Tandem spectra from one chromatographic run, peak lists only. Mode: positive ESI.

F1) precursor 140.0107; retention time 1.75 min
```text
78.9519: 7
78.9974: 24
80.9940: 29
82.9028: 8
97.0070: 100
98.9327: 18
99.0041: 71
104.9577: 18
105.9697: 7
110.0108: 28
117.0129: 8
118.9934: 8
119.0125: 12
121.9920: 10
122.9734: 9
124.9649: 12
125.9737: 19
132.0017: 8
```

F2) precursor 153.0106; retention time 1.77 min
```text
78.9951: 24
79.0211: 15
88.9878: 9
90.9788: 19
97.0073: 100
101.0136: 6
104.9966: 20
106.9765: 10
109.0131: 11
110.0214: 27
122.9768: 8
123.0084: 32
132.0129: 10
138.9645: 7
140.9813: 16
141.0182: 30
141.9892: 13
143.9684: 11
```

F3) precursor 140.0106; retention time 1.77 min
```text
78.9950: 26
80.9931: 26
90.9607: 7
93.9867: 16
97.0074: 100
99.0020: 45
106.9569: 27
106.9931: 8
110.0027: 7
110.0209: 18
115.0204: 8
117.0128: 15
118.9976: 21
122.0194: 10
122.9525: 11
124.9460: 10
124.9641: 25
125.0029: 13
```

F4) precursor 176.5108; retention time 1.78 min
```text
76.9962: 6
86.0030: 35
86.9934: 10
95.0093: 100
96.0049: 13
104.0150: 46
116.0066: 34
125.0112: 13
146.0081: 16
```

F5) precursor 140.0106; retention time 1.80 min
```text
78.9961: 16
81.0208: 7
88.9907: 5
95.0704: 5
97.0078: 100
99.0027: 25
108.9998: 5
110.0099: 15
117.0168: 8
120.9902: 10
125.0068: 9
132.0084: 5
133.1470: 7
```

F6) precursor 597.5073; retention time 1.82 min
```text
95.0080: 13
136.9748: 13
154.9872: 38
170.9574: 18
172.9929: 6
247.9294: 10
265.9494: 7
451.4871: 7
453.9523: 6
454.9319: 14
507.5007: 12
519.4934: 32
519.5440: 6
519.9829: 6
528.4950: 100
528.9949: 44
537.5035: 17
565.9638: 9
```

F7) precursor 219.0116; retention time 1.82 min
```text
80.9877: 6
88.9928: 4
99.0029: 12
134.9558: 9
140.9976: 9
143.9858: 48
158.9536: 16
159.0079: 100
```

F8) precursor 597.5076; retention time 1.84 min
```text
154.9858: 8
170.9577: 13
173.0003: 6
247.9314: 6
283.9301: 6
320.9415: 5
362.0526: 6
429.9554: 6
451.4626: 7
472.4835: 7
507.5052: 6
519.4929: 26
528.4958: 100
528.9970: 23
529.5126: 8
537.5020: 5
545.9623: 8
565.9669: 9
```

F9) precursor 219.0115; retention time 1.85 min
```text
80.9922: 6
99.0027: 6
122.9875: 6
140.9965: 10
143.9843: 18
158.9542: 8
159.0087: 100
161.0027: 5
219.0122: 14
```

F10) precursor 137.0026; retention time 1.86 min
```text
76.9985: 8
77.9860: 22
80.0096: 4
85.9646: 5
86.0022: 37
86.9924: 92
95.0086: 92
95.9992: 100
97.0022: 15
98.0066: 5
104.0144: 43
116.0067: 14
125.0102: 8
```

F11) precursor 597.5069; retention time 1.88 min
```text
95.0125: 9
154.9861: 15
170.9540: 8
172.9976: 17
337.1048: 8
431.9107: 8
433.4546: 9
451.4922: 9
472.4908: 14
498.4833: 8
507.5008: 27
519.4910: 30
528.4933: 100
528.9948: 20
537.4996: 12
545.9151: 8
565.9513: 8
566.9685: 10
```

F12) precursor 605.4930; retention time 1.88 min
```text
137.9203: 11
152.9487: 39
155.9335: 19
168.9635: 10
170.9584: 100
171.9555: 10
173.9401: 9
188.9686: 9
250.9127: 8
256.9758: 10
489.4881: 17
536.4835: 12
544.5186: 7
545.4914: 76
545.9844: 12
565.9631: 11
566.4886: 9
575.4918: 13
```

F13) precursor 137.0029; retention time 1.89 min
```text
76.9976: 6
77.9876: 36
86.0025: 14
86.9923: 100
87.9288: 7
87.9949: 5
90.9487: 4
95.0092: 90
95.0738: 5
95.9986: 85
96.9975: 7
99.0076: 5
102.9520: 5
104.0143: 74
108.0071: 5
116.0047: 7
118.9261: 5
125.0114: 11
```

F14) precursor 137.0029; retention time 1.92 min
```text
74.9747: 5
76.9954: 12
77.9878: 13
86.0026: 31
86.9926: 74
87.9697: 5
87.9938: 11
95.0101: 98
95.0981: 6
95.9576: 4
95.9985: 100
97.0077: 7
104.0144: 46
109.9887: 4
116.0046: 11
118.9518: 6
125.0125: 6
```

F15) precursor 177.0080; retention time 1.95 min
```text
86.0030: 22
86.9933: 15
87.9966: 7
95.0096: 100
96.0049: 21
97.0046: 7
104.0139: 54
105.0107: 6
116.0068: 19
117.0045: 11
118.0014: 6
125.0124: 8
126.0070: 5
146.0083: 6
147.0056: 5
```

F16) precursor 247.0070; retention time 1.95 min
```text
90.9027: 13
108.9162: 14
109.9788: 10
125.0007: 10
125.9753: 12
126.9259: 6
140.9988: 14
143.0133: 47
143.9850: 45
153.8957: 37
159.0069: 100
168.9179: 21
168.9913: 31
171.9052: 43
186.9296: 63
187.0035: 72
189.9153: 19
204.9286: 5
```

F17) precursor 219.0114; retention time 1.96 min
```text
97.0087: 9
134.9561: 6
140.9956: 16
143.9846: 25
158.9561: 16
159.0087: 100
168.9488: 4
201.0041: 4
203.9846: 5
```

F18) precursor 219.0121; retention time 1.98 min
```text
97.0058: 5
122.9902: 5
125.9735: 4
140.9958: 12
143.9841: 34
158.9557: 13
158.9811: 9
159.0072: 100
161.9882: 5
174.0710: 4
176.9794: 4
201.0068: 4
219.0148: 10
```

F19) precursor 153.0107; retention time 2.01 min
```text
78.9961: 70
79.0213: 16
90.9452: 19
97.0065: 100
100.0050: 10
101.0137: 58
104.9951: 25
109.0118: 21
110.0155: 12
115.0127: 10
118.9867: 13
123.0097: 42
124.9850: 19
132.0164: 21
140.9809: 57
141.0173: 36
141.9823: 14
150.9547: 10
```

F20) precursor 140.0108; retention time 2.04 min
```text
78.9922: 14
79.0207: 11
86.9793: 17
92.9755: 22
94.9691: 12
96.9827: 12
97.0081: 100
98.9871: 20
99.0034: 66
100.9963: 16
105.0029: 14
110.0089: 37
118.9967: 26
124.9647: 52
125.0011: 35
125.9732: 12
127.9530: 13
127.9902: 13
```

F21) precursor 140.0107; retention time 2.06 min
```text
70.9866: 13
78.9956: 33
80.9932: 20
97.0080: 76
97.0295: 25
99.0034: 30
101.9944: 12
106.9485: 13
109.9417: 5
110.0103: 10
111.8792: 5
115.0200: 9
120.0224: 14
122.9688: 9
123.9965: 5
124.9667: 100
125.0021: 7
126.9767: 8
```

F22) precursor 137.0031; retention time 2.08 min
```text
76.9967: 6
77.9873: 21
86.0037: 30
86.9927: 73
87.9970: 8
95.0090: 100
95.9986: 43
102.9449: 4
104.0146: 40
116.0066: 24
120.9665: 7
```

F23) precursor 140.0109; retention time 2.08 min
```text
78.9675: 30
78.9943: 17
79.0221: 17
88.9991: 17
89.9857: 24
96.9890: 23
97.0072: 100
99.0016: 88
101.0039: 16
106.9539: 19
110.0053: 16
119.0150: 18
120.9650: 21
122.9331: 15
122.9729: 16
124.9634: 32
125.9716: 47
127.9893: 18
```

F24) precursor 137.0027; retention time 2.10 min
```text
76.9982: 5
77.9877: 17
78.0147: 5
86.0030: 27
86.9929: 53
88.9953: 4
95.0092: 100
95.9984: 66
104.0148: 36
107.9343: 4
108.0107: 5
116.0041: 8
125.0129: 14
```

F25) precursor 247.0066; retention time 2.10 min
```text
90.9044: 14
99.0015: 5
108.9157: 8
118.9100: 5
125.0021: 34
140.9966: 18
143.0123: 48
143.9837: 39
153.8963: 28
155.8894: 6
159.0080: 100
168.9188: 35
168.9923: 32
171.9060: 46
171.9789: 5
186.9277: 60
187.0022: 54
189.9136: 12
```

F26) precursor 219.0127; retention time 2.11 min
```text
97.0081: 5
134.9561: 4
140.9933: 6
141.9979: 5
143.9285: 4
143.9834: 38
158.9538: 6
159.0082: 100
200.9977: 4
219.0121: 10
```

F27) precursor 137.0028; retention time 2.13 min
```text
74.0097: 17
77.9876: 17
78.9884: 7
82.0084: 6
86.0021: 27
86.9927: 79
87.9293: 5
88.9667: 4
95.0083: 67
95.1174: 5
95.9990: 100
97.0035: 8
104.0144: 54
109.9870: 6
116.0053: 6
125.0141: 7
```

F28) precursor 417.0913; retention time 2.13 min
```text
79.0184: 32
119.0477: 25
147.0450: 100
148.0495: 19
206.0390: 16
219.0661: 28
220.0356: 18
221.0435: 17
267.0339: 18
291.0192: 30
297.0391: 19
309.0306: 17
317.0629: 20
323.0512: 26
327.0314: 18
331.0805: 17
333.0323: 19
339.0736: 30
```

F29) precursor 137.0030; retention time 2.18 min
```text
77.9869: 14
86.0026: 43
86.9929: 75
87.9969: 5
95.0087: 92
95.9990: 100
97.0054: 11
104.0148: 50
105.0135: 9
108.0081: 5
116.0061: 13
125.0128: 8
```

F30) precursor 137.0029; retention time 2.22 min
```text
76.9977: 16
77.9876: 38
86.0024: 25
86.9929: 65
88.9933: 5
95.0090: 100
95.9989: 68
98.9941: 8
102.9524: 10
104.0140: 43
105.0218: 5
105.0468: 6
107.0488: 9
108.0127: 6
116.0053: 13
118.8409: 4
118.9928: 5
125.0147: 5
```

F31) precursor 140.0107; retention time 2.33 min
```text
74.9358: 12
80.9900: 11
92.9700: 5
93.9825: 9
97.0078: 100
99.0026: 33
101.9922: 9
104.9961: 7
110.0103: 18
117.0115: 27
118.0192: 7
118.9752: 7
118.9998: 14
122.9723: 11
123.9757: 6
124.9670: 18
125.9750: 5
127.9507: 7
```

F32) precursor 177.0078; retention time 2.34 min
```text
76.9962: 6
78.9919: 5
86.0022: 23
86.9935: 17
87.9965: 6
95.0092: 100
96.0063: 29
97.0041: 11
104.0141: 57
105.0136: 16
108.9945: 8
116.0072: 32
117.0052: 23
118.0001: 12
125.0126: 11
126.0109: 10
146.0088: 7
147.0079: 7
```

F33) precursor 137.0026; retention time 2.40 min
```text
77.9855: 19
86.0022: 44
86.9919: 89
87.9940: 10
88.9911: 5
95.0095: 100
95.9990: 52
96.9977: 10
104.0145: 41
116.0071: 9
```

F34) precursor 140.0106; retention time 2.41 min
```text
78.9982: 9
80.9928: 17
88.9976: 9
89.9974: 9
90.9923: 17
97.0086: 100
99.0042: 75
101.9906: 12
106.9529: 6
110.0107: 17
111.0243: 7
116.9989: 7
122.0162: 9
123.9839: 12
124.9628: 41
125.0031: 19
125.9706: 7
131.9984: 12
```

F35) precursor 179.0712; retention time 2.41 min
```text
91.0554: 8
97.0046: 20
98.0035: 9
101.0050: 25
105.0446: 18
105.0702: 10
106.0128: 7
110.0105: 13
119.0009: 18
131.9943: 7
134.9588: 11
140.0110: 89
140.9973: 8
142.9746: 43
143.0105: 9
159.0085: 100
161.0610: 9
174.9877: 7
```

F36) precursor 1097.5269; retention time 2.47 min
```text
129.0553: 7
143.0860: 11
145.1030: 20
159.1182: 19
161.1326: 24
171.1184: 10
199.1497: 39
217.1573: 9
321.1873: 35
322.1918: 7
339.1969: 72
340.2009: 14
357.2059: 24
367.1920: 7
513.2505: 25
531.2577: 100
532.2651: 21
549.2670: 15
```

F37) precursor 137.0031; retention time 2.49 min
```text
76.9923: 4
77.9874: 49
86.0012: 23
86.9921: 88
87.9000: 5
94.0668: 5
95.0090: 100
95.9991: 88
97.0035: 19
97.9947: 5
99.0044: 6
100.9802: 4
102.9582: 5
104.0147: 62
105.0133: 8
108.0092: 7
116.0058: 22
```

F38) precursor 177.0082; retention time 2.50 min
```text
76.9995: 5
77.9854: 5
86.0032: 35
86.9943: 20
87.9969: 6
95.0093: 100
96.0064: 29
97.0041: 17
104.0152: 45
105.0138: 16
108.9966: 6
116.0068: 25
117.0054: 14
118.0018: 10
125.0122: 9
126.0082: 11
147.0057: 10
```

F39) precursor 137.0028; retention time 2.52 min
```text
76.9966: 8
77.9871: 21
86.0018: 21
86.9918: 67
95.0097: 100
95.9987: 64
97.0044: 8
103.9820: 4
104.0143: 45
116.0063: 18
120.9635: 5
```

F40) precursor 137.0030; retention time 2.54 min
```text
71.0039: 6
76.9972: 13
77.9864: 24
78.0119: 5
86.0030: 43
86.9927: 100
87.9947: 11
95.0084: 96
95.9614: 4
95.9990: 65
97.0046: 11
97.9964: 9
102.9501: 7
104.0145: 58
116.0050: 20
125.0130: 10
```

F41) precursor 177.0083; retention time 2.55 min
```text
86.0023: 34
86.9970: 13
87.9955: 4
95.0092: 100
96.0067: 33
97.0050: 12
104.0147: 47
105.0135: 11
108.9939: 4
116.0060: 28
117.0042: 11
118.0001: 11
125.0119: 14
126.0101: 7
146.0084: 4
147.0039: 9
```

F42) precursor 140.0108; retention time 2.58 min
```text
78.9963: 18
90.9903: 24
96.9701: 7
97.0087: 100
99.0039: 64
101.9949: 9
106.9520: 13
107.9608: 9
110.0067: 18
116.9998: 7
118.9974: 16
119.0176: 10
124.9665: 28
125.0016: 4
125.9743: 13
127.9449: 9
132.0028: 11
133.9458: 8
```

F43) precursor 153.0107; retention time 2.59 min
```text
74.9292: 8
78.9970: 35
79.0227: 17
90.9467: 8
90.9809: 16
97.0081: 100
104.9950: 8
108.9910: 19
109.0125: 8
110.0196: 23
111.9951: 9
115.9832: 11
118.0162: 19
123.0082: 10
139.0026: 14
140.9827: 32
141.0152: 24
141.9910: 15
```

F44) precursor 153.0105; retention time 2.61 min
```text
78.9974: 27
90.9765: 6
97.0075: 100
101.0084: 16
104.9586: 9
104.9960: 12
114.0034: 6
115.0189: 8
118.0172: 13
120.9425: 8
122.9698: 11
123.0080: 33
124.0037: 9
125.0012: 6
132.0168: 6
139.0011: 18
140.9797: 18
141.0162: 16
```

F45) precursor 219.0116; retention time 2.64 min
```text
99.0026: 6
120.0254: 4
120.9931: 5
140.9975: 5
141.0697: 4
143.9281: 14
143.9839: 59
145.9805: 6
148.1298: 4
153.9205: 7
158.9492: 6
159.0071: 100
161.9924: 8
168.9895: 5
170.9933: 5
176.9727: 6
200.9987: 6
219.0125: 7
```

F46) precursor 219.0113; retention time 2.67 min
```text
80.9919: 8
122.9864: 5
125.9707: 9
140.9977: 28
143.9303: 4
143.9811: 35
145.9813: 12
146.9557: 4
158.9567: 9
159.0085: 100
160.0069: 6
219.0085: 16
```

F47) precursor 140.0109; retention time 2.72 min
```text
76.9277: 6
78.9971: 23
79.9158: 7
79.9816: 6
80.9927: 36
88.9915: 20
96.0077: 8
97.0080: 100
99.0036: 75
101.9997: 18
117.0183: 11
119.0170: 6
124.9661: 33
124.9991: 14
125.9770: 11
126.9838: 6
129.9667: 12
137.9464: 7
```

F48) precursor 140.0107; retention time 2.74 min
```text
78.9963: 49
80.0218: 5
80.9923: 25
88.9955: 5
93.9770: 7
96.9702: 12
97.0072: 79
97.9965: 6
99.0040: 100
101.9930: 7
104.9581: 7
106.9682: 8
107.0111: 5
117.0153: 9
119.0119: 7
124.9657: 23
124.9890: 5
127.9717: 6
```

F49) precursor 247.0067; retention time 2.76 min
```text
90.9032: 20
108.9157: 4
125.0010: 16
125.9713: 9
126.9264: 6
140.9965: 22
143.0119: 43
143.9833: 35
153.8946: 41
159.0079: 100
168.9178: 34
168.9926: 37
171.9050: 55
186.9291: 60
187.0026: 68
189.9148: 12
204.9245: 4
204.9427: 6
```

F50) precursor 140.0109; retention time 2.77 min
```text
78.9969: 22
79.0172: 9
80.0235: 9
80.9928: 7
88.9892: 12
97.0085: 100
98.9759: 12
99.0016: 31
108.9695: 9
109.9754: 8
110.0110: 11
120.0223: 16
124.9439: 6
124.9669: 37
125.0032: 6
125.9689: 13
129.9670: 6
134.9593: 7
```

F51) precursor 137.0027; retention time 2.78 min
```text
71.9280: 5
76.9977: 11
77.9892: 22
86.0019: 53
86.9931: 100
95.0095: 97
95.9993: 92
97.0039: 10
99.0119: 4
102.9611: 5
104.0142: 71
107.9897: 6
116.0054: 31
120.9618: 6
125.0116: 17
```

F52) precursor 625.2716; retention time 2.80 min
```text
79.0199: 100
136.9758: 8
141.0530: 18
143.0865: 12
145.0484: 8
145.0977: 12
154.9861: 9
199.1489: 41
217.1567: 14
245.1554: 14
293.1895: 14
317.1539: 8
339.1906: 12
385.2032: 22
386.2073: 11
493.2306: 11
511.2386: 20
529.2463: 8
```

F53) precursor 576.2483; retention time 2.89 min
```text
95.0878: 10
189.0078: 14
189.1652: 12
195.0201: 8
201.1640: 16
205.1924: 13
219.0189: 10
237.0305: 9
247.1690: 8
261.0297: 11
279.0391: 63
335.0298: 100
336.0322: 10
353.0398: 17
395.0487: 32
413.0620: 27
439.3578: 17
473.0634: 20
```

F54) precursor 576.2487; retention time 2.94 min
```text
85.0265: 6
131.0880: 4
189.0074: 7
219.0164: 5
237.0280: 7
279.0406: 27
335.0294: 19
413.0591: 5
425.0985: 7
481.0892: 24
482.0964: 5
498.2281: 20
498.7421: 12
507.2375: 100
507.7403: 41
508.2459: 14
537.2412: 20
537.7473: 7
```

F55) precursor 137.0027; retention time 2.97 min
```text
76.9985: 7
77.9866: 22
86.0030: 23
86.9918: 61
87.9285: 4
90.0009: 4
95.0091: 90
95.9989: 100
97.0041: 9
104.0145: 53
106.9966: 7
116.0059: 16
125.0111: 6
```

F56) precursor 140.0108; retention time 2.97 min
```text
79.0089: 9
88.9883: 19
90.9889: 17
92.9898: 8
97.0080: 100
99.0039: 72
106.0076: 19
108.9616: 9
108.9900: 16
110.9897: 17
117.0167: 19
118.0015: 18
123.0039: 16
124.9696: 13
124.9877: 18
125.9714: 28
131.9943: 17
```

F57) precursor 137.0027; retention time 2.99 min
```text
76.9979: 7
77.9873: 18
79.0211: 6
86.0029: 16
86.9923: 52
95.0094: 100
95.9995: 55
96.9989: 12
104.0142: 48
116.0068: 8
```

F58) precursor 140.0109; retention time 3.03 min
```text
80.9910: 30
86.0035: 26
88.9652: 10
90.9885: 13
97.0075: 58
98.0020: 13
98.9612: 16
99.0022: 100
119.0163: 22
124.9639: 39
125.0008: 15
125.9683: 10
```

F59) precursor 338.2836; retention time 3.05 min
```text
100.0767: 2
101.9523: 4
116.0716: 8
124.0831: 2
125.1066: 5
130.0871: 2
137.9675: 3
138.1062: 3
142.0864: 7
154.1359: 3
157.0972: 5
166.1354: 8
215.9827: 2
217.9847: 3
226.1571: 44
227.1611: 4
228.1965: 2
338.2795: 100
```

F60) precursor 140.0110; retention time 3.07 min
```text
78.8881: 15
78.9940: 15
97.0083: 37
99.0021: 100
99.9889: 20
104.9586: 14
108.0075: 32
109.9943: 21
124.9634: 44
125.9728: 12
```

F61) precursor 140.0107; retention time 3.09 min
```text
78.0103: 15
78.9498: 31
78.9932: 37
88.9801: 16
96.9919: 41
99.0036: 100
106.9926: 22
116.9965: 19
117.0125: 16
124.9995: 15
125.9764: 55
```

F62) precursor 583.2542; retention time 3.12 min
```text
109.1010: 17
121.1027: 14
143.0034: 18
158.9978: 19
170.9997: 15
189.1634: 16
201.1613: 19
205.1956: 16
214.0432: 53
219.0174: 15
237.0309: 23
261.0277: 26
279.0378: 100
286.0647: 14
321.0503: 25
339.0442: 28
505.2331: 18
505.7397: 14
```

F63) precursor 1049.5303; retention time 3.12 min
```text
79.0183: 8
131.0358: 5
149.1327: 6
155.0347: 100
156.0393: 10
159.0302: 9
173.0456: 15
191.0558: 34
191.1818: 8
201.1633: 6
203.1804: 10
205.1963: 10
247.1689: 4
353.1082: 8
439.3561: 33
440.3569: 8
```

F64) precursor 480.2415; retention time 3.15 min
```text
121.1035: 4
135.0806: 5
149.0956: 7
190.0520: 5
206.0816: 4
224.1068: 3
226.0841: 3
234.0927: 4
240.0688: 3
269.1069: 4
270.1116: 9
284.1278: 5
420.2180: 10
421.2242: 4
438.2302: 4
465.2142: 17
466.2239: 5
480.2397: 100
```

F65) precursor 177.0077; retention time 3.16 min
```text
76.9994: 9
77.9857: 6
86.0026: 21
86.9969: 13
87.9965: 9
95.0097: 100
96.0064: 58
97.0042: 11
104.0144: 61
108.9959: 5
116.0062: 11
117.0046: 15
118.0001: 8
125.0086: 11
126.0077: 6
138.0018: 5
146.0071: 7
147.0073: 9
```

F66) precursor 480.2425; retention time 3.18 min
```text
135.0798: 18
155.0942: 10
178.0470: 13
187.1124: 13
190.0488: 12
240.0686: 12
240.1051: 17
242.0795: 14
256.1462: 9
268.0981: 17
270.1108: 34
278.9590: 13
284.1287: 15
403.2328: 10
420.2189: 16
421.2276: 30
465.2246: 21
480.2358: 100
```

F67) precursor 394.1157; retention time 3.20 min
```text
79.0201: 82
95.0052: 21
98.9754: 85
104.0144: 25
116.0029: 41
116.9874: 84
119.0860: 20
121.0658: 30
125.0129: 51
131.0842: 21
134.9794: 29
134.9980: 46
135.0817: 26
153.0051: 21
176.9882: 93
195.0016: 100
213.0108: 75
215.0244: 34
```

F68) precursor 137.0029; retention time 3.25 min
```text
74.0108: 4
77.9853: 29
86.0026: 32
86.9924: 89
95.0096: 100
95.9817: 9
95.9986: 72
96.9999: 12
104.0150: 63
116.0062: 13
```

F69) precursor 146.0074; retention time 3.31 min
```text
72.9290: 17
86.0065: 16
86.9911: 38
90.9474: 53
95.0092: 100
96.0154: 32
97.0030: 17
102.9400: 19
104.0150: 25
105.0184: 19
108.9591: 79
116.9086: 36
120.9586: 22
124.9882: 20
134.9210: 22
136.9159: 21
136.9613: 15
137.9289: 15
```

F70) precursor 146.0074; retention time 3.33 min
```text
70.9568: 17
71.9573: 19
72.9379: 44
76.9983: 26
77.9884: 27
79.0164: 22
86.0030: 46
86.9919: 52
94.9937: 25
95.0097: 76
95.9990: 100
99.9942: 21
104.0143: 32
106.9779: 33
116.9699: 18
116.9882: 23
126.9680: 18
137.9276: 28
```

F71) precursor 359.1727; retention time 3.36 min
```text
81.0309: 40
85.0642: 19
109.0302: 68
127.0390: 26
132.9489: 13
150.9761: 11
163.0384: 18
165.9931: 10
167.0004: 18
169.0546: 34
197.0819: 40
211.0972: 100
222.0843: 13
225.0677: 18
281.1451: 22
283.0347: 11
297.8802: 15
301.1056: 13
```

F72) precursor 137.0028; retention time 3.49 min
```text
76.9982: 9
77.9867: 18
86.0039: 16
86.9913: 95
87.9989: 17
90.0022: 5
95.0086: 81
95.9987: 100
96.9920: 14
98.0051: 6
98.9897: 4
100.0043: 7
102.9562: 5
103.1328: 4
104.0146: 50
116.0068: 15
120.9638: 6
125.0128: 9
```

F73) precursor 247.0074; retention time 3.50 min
```text
90.9010: 12
108.9146: 20
118.9079: 8
125.0018: 10
125.9705: 13
140.9967: 18
142.9746: 6
143.0134: 30
143.9833: 21
153.8930: 31
159.0091: 67
168.9200: 43
168.9907: 37
171.9047: 48
186.9297: 100
187.0040: 55
189.9169: 9
204.9410: 9
```

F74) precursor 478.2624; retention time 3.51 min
```text
170.0619: 4
190.0873: 4
202.0870: 66
203.0911: 7
216.1024: 4
268.1324: 5
418.2398: 6
448.2120: 4
478.2596: 100
```

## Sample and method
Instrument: Maxis II HD Bruker q-TOF
Run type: standard
Study: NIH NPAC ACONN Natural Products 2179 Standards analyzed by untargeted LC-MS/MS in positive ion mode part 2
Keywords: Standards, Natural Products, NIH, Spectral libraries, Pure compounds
